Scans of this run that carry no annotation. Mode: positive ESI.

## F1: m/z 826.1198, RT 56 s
747.018:10 641.973:10 623.033:28 622.032:100 540.005:20 485.392:11 476.661:9 450.054:10 413.980:19 311.963:10 288.997:11 205.097:50 188.065:10 138.057:20

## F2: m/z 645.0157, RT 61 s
645.013:100 641.505:19 622.022:15 518.943:15 499.906:19 453.808:13 404.400:12 403.321:13 345.962:17 344.822:16 297.091:16 291.002:17 181.956:19 172.081:13

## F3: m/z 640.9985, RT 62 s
603.003:89 580.861:66 561.425:70 540.799:55 526.013:55 520.958:55 493.023:59 393.420:75 382.988:55 370.892:80 340.371:100 273.995:86 268.908:59 234.899:61

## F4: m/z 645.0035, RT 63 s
641.449:75 641.014:89 588.612:61 534.787:92 516.055:72 499.162:64 470.940:100 459.966:89 405.936:61 388.413:67 385.095:81 381.967:94 294.986:78 258.892:86

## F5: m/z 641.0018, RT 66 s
622.028:94 582.011:83 543.879:71 539.354:100 510.172:91 504.102:71 499.705:69 498.265:77 494.567:77 480.087:91 462.335:100 339.222:71 326.788:91 294.966:74

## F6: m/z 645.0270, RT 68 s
603.024:92 581.056:62 470.228:85 460.993:100 414.863:56 409.709:64 404.929:64 357.889:64 339.953:72 339.194:62 331.055:82 218.068:59 185.096:90 127.023:69

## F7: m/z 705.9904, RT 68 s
691.896:12 646.015:10 645.017:31 644.013:100 602.023:19 510.542:9 461.070:10 448.845:11 419.240:9 311.223:10 299.112:13 205.091:10 186.077:8 168.975:9

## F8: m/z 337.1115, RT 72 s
331.215:100 319.355:35 313.206:70 306.383:30 294.019:30 287.095:45 275.118:31 273.141:30 257.987:38 250.936:34 242.035:28 195.014:38 193.103:43 144.013:35

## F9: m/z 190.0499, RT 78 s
190.048:100 179.973:12 165.959:9 163.058:9 162.056:24 147.017:12 145.995:9 144.986:7 144.044:13 126.100:10 118.014:9 105.961:13 97.100:9 88.037:8

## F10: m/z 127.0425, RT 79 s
127.040:100 116.972:7 112.970:6 110.033:6 85.046:5 84.959:60

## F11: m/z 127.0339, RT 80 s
121.024:7 102.970:32 84.960:100

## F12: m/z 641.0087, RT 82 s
641.009:100 578.231:37 572.868:29 561.919:36 554.099:32 536.059:28 486.422:37 480.082:33 439.461:38 409.946:32 380.468:31 370.936:29 324.998:28 270.851:30

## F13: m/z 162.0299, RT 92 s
158.995:44 155.976:49 146.026:74 132.025:100 123.044:62 122.058:44 122.021:77 113.963:59 82.065:46 74.938:51

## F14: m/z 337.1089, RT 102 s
337.105:100 331.213:8 316.665:9 313.214:8 305.062:8 280.993:8 244.966:8 229.125:8 212.959:8 191.024:8 187.050:10 183.122:8 171.157:9 163.132:8

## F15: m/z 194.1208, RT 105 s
190.961:48 176.050:43 175.063:52 172.956:40 170.047:100 166.016:58 165.051:40 154.982:58 135.043:63 127.942:38 116.930:47 107.049:42 91.054:90 83.972:38

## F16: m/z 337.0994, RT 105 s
335.145:44 331.214:100 322.947:48 301.102:48 295.729:38 289.180:41 288.097:49 287.066:51 242.059:56 193.126:57 176.077:49 168.988:44 147.044:38 121.086:40

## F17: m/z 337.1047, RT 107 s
337.102:100 331.216:8 321.201:6 311.089:7 288.104:7 263.142:5 249.136:6 239.914:6 237.159:5 218.049:5 204.022:9 187.830:5 182.991:7 97.097:5

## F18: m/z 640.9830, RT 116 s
639.368:100 627.650:71 618.169:62 602.035:74 578.930:100 550.105:67 547.171:83 542.099:67 470.206:67 459.896:81 449.474:71 235.041:81 219.052:83 204.087:69

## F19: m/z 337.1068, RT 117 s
321.165:78 314.987:89 313.212:97 308.908:84 297.857:76 272.841:73 262.908:68 250.744:70 244.875:100 242.109:92 232.093:70 206.123:68 189.009:68 148.067:84

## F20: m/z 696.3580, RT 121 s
696.355:100 622.026:10 573.354:11 554.282:10 494.268:10 411.223:15 398.150:10 392.053:11 385.172:11 314.163:14 296.166:27 168.064:16 127.042:10 126.056:10

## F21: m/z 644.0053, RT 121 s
644.012:100 600.262:13 531.037:7 520.573:6 503.867:9 440.679:6 381.139:9 370.907:7 359.983:7 350.939:7 300.081:7 274.064:6 217.118:7 84.044:7

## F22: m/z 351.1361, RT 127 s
351.139:100 349.248:10 349.144:16 326.034:10 318.053:11 313.215:11 251.044:14 230.066:11 229.937:9 184.107:9 180.100:32 155.933:12 114.057:10 113.969:9

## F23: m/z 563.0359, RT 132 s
560.234:4 383.127:3 337.113:4 336.007:3 335.049:5 311.030:10 296.001:4 295.010:17 294.013:15 293.013:100 271.035:9 186.072:5 156.011:6 126.057:3

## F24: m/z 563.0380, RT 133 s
472.046:4 399.114:4 311.024:4 295.008:12 294.014:15 293.013:100 271.030:9 259.058:4 213.120:5 204.083:5 191.120:4 158.009:3 156.012:5 129.084:4

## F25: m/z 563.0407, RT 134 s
485.098:7 423.050:7 387.013:8 375.912:7 368.238:7 342.095:8 337.985:7 325.941:7 294.017:9 293.014:100 271.032:11 232.893:13 217.970:7 86.060:11

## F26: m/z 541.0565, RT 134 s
480.866:10 388.022:12 364.012:12 325.223:13 322.990:9 319.192:15 272.029:18 271.032:100 270.031:12 240.137:9 226.066:12 156.009:48 116.066:9 108.043:11

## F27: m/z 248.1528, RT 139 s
248.153:100 240.140:15 239.109:11 229.200:35 227.101:12 226.096:12 225.092:80 212.175:15 197.133:10 182.073:12 163.055:10 155.116:13 121.062:11 119.050:13

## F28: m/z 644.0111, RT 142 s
644.006:100 642.023:8 641.503:14 641.005:34 602.022:14 498.070:10 480.114:8 456.000:8 441.142:10 432.047:10 324.078:10 290.834:8 286.021:8 244.093:8

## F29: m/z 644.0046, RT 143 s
644.013:100 640.997:19 602.024:12 580.924:7 575.949:8 569.961:7 522.136:7 512.036:8 506.029:7 304.120:8 273.062:8 227.016:8 226.989:7 204.091:11

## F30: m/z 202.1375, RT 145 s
202.139:78 195.111:45 193.097:100 178.111:36 166.087:35 161.109:27 160.969:17 147.089:27 140.094:73 138.086:24 127.082:17 125.083:65 124.073:20 106.064:21

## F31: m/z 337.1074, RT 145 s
337.105:100 335.128:7 319.127:12 318.141:11 305.979:8 301.143:7 300.133:10 254.016:8 249.014:12 226.124:7 210.973:7 169.011:7 106.929:7 105.063:14

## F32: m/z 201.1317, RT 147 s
201.130:100 189.102:23 187.120:32 180.018:25 164.132:23 160.078:24 149.112:26 128.953:36 126.098:30 124.074:36 123.067:26 120.080:24 113.107:25 96.082:24

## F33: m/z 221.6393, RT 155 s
220.027:10 206.119:43 198.061:10 192.151:16 181.049:10 158.076:11 149.059:11 139.962:10 121.065:19 108.047:14 107.050:100 105.034:9 100.081:14 84.962:12

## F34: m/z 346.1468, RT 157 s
346.146:100 305.131:41 285.138:57 280.123:41 252.981:44 238.087:35 233.153:66 209.103:38 197.079:46 187.080:49 169.129:35 160.138:34 135.082:35 84.079:39

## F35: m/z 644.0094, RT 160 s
644.017:100 513.051:11 502.513:10 497.434:10 380.124:10 374.163:10 362.094:11 301.075:17 273.997:10 264.135:10 241.011:11 204.974:11 181.025:13 84.038:11

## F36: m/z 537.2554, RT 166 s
537.255:74 535.249:11 473.024:8 292.149:8 281.123:15 280.120:100 264.115:8 262.109:11 250.112:12 233.110:7 232.098:17 220.094:23 162.087:10 140.071:10

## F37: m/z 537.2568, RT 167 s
537.258:72 484.155:12 474.955:12 405.197:14 281.123:24 280.118:100 262.106:20 247.091:13 240.104:13 233.096:21 232.097:57 220.095:26 192.108:15 124.074:12

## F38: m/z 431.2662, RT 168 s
431.267:100 429.252:12 429.204:9 429.136:6 425.725:6 345.991:6 308.188:18 307.189:41 259.030:10 248.155:5 221.128:17 195.112:16 171.092:7 149.107:10

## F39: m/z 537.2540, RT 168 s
537.255:100 412.181:14 281.123:35 280.117:85 262.110:19 234.115:12 233.088:21 232.099:37 220.093:52 208.103:16 174.095:15 160.073:18 150.093:16 137.060:14

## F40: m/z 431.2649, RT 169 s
431.265:100 429.250:32 422.221:6 396.234:7 308.190:10 307.972:6 307.188:59 306.183:11 262.185:8 221.126:7 196.107:7 195.106:6 180.103:10 132.102:7

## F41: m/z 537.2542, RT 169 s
506.969:12 494.073:11 405.196:17 394.146:12 345.183:11 280.119:100 262.103:14 233.096:13 232.095:38 220.094:36 208.100:12 174.094:21 160.078:10 124.027:11

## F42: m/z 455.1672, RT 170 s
455.167:3 334.109:2 333.103:12 332.100:100 332.034:3 314.148:3 314.095:5 272.077:3 228.080:4 203.084:4 165.067:2 164.071:10 136.076:4 129.107:3

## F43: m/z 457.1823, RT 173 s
457.187:12 333.101:22 332.098:100 315.093:8 314.086:15 300.099:3 271.081:4 257.199:3 229.074:4 228.081:4 178.048:3 172.087:3 164.070:19 146.059:4

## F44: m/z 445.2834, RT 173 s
445.283:100 443.271:19 363.129:14 333.161:12 321.208:51 304.163:12 303.169:18 276.212:13 243.975:12 191.061:12 181.109:17 180.101:32 177.146:12 97.920:15

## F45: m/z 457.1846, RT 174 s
457.187:14 334.100:2 333.103:25 332.099:100 332.002:2 314.094:6 271.078:6 229.076:2 228.071:3 172.088:3 164.073:10

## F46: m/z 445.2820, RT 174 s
445.278:100 443.267:30 430.197:9 377.286:10 322.212:16 322.160:8 321.205:31 320.196:12 303.171:13 230.038:10 221.130:17 207.111:16 180.101:16 162.093:13

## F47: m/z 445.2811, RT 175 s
445.280:100 443.283:10 443.258:12 443.230:10 323.221:9 321.204:56 276.204:12 221.134:13 207.117:12 203.165:11 180.105:13 168.096:11 150.114:10 86.095:13

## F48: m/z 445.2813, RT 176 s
445.281:100 443.275:22 431.237:12 430.216:11 377.060:11 321.204:31 320.228:10 303.166:27 221.133:18 205.098:11 180.105:11 163.121:10 110.072:11 86.094:9

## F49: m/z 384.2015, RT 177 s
384.198:45 382.190:7 369.139:7 331.211:7 279.011:9 261.129:30 260.127:100 259.111:9 248.098:7 217.091:11 201.116:10 187.101:9 187.075:10 171.089:17

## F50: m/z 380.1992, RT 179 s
369.953:9 331.203:12 325.177:9 304.175:16 303.167:70 301.149:17 269.107:9 260.126:13 235.109:12 222.132:9 211.038:9 180.103:100 126.091:9 124.074:26

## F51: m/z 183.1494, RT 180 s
183.151:69 179.953:5 176.898:5 162.001:7 159.971:32 157.151:5 156.140:100 150.979:8 141.960:7 131.974:10 115.977:8 112.066:8 85.063:6 81.064:6

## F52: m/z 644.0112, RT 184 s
644.011:100 641.501:11 641.014:10 629.758:8 562.670:8 478.080:8 430.200:9 409.226:7 404.672:7 377.081:7 357.219:7 329.174:7 301.157:10 295.182:11

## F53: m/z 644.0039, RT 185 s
644.013:100 641.002:11 602.019:11 510.181:6 476.967:6 445.884:8 404.390:7 330.151:6 241.146:6 231.047:8 180.105:8 151.052:6 136.029:7 122.098:7

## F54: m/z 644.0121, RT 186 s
644.007:100 642.337:13 641.009:10 580.505:10 573.848:8 564.002:9 563.761:10 371.962:8 319.003:7 318.044:8 288.995:8 282.136:7 265.116:8 233.069:7

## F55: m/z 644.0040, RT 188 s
642.400:78 641.353:88 631.902:76 629.325:81 622.029:100 602.016:76 553.296:73 516.075:81 419.126:85 391.127:85 348.957:93 298.025:73 221.138:88 155.074:78

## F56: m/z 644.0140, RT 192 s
644.010:100 640.996:28 600.227:12 574.811:15 569.034:10 453.713:11 416.179:10 415.202:12 407.227:11 388.150:10 356.053:9 355.395:13 147.115:18 140.062:12

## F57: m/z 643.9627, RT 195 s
641.511:38 641.309:38 641.008:100 622.064:35 602.032:40 582.022:34 537.386:35 521.176:34 444.114:34 412.203:37 309.165:32 303.169:62 283.251:48 135.119:34

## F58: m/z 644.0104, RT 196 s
644.006:100 641.022:34 626.374:12 602.019:11 571.277:11 566.772:13 520.183:11 428.958:11 428.027:13 360.987:10 334.176:11 328.985:10 275.772:11 127.061:12

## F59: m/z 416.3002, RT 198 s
416.302:100 414.279:9 397.073:7 342.187:9 337.212:14 318.980:7 293.143:8 277.111:7 274.211:11 264.092:6 202.090:7 195.101:6 149.131:19 85.031:6

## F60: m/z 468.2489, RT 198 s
468.249:100 466.230:6 346.183:5 345.177:14 344.173:93 343.165:17 286.161:6 285.160:32 271.147:7 270.137:7 225.140:5 212.132:5 211.124:7 197.106:4

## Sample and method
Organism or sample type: Homo sapiens
Instrument: impact
Method: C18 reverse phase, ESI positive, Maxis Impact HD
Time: day 12
Material: feces
Clinical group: healthy
Extract: ethanol-water (9:1)
Title: Malawi Legume Study
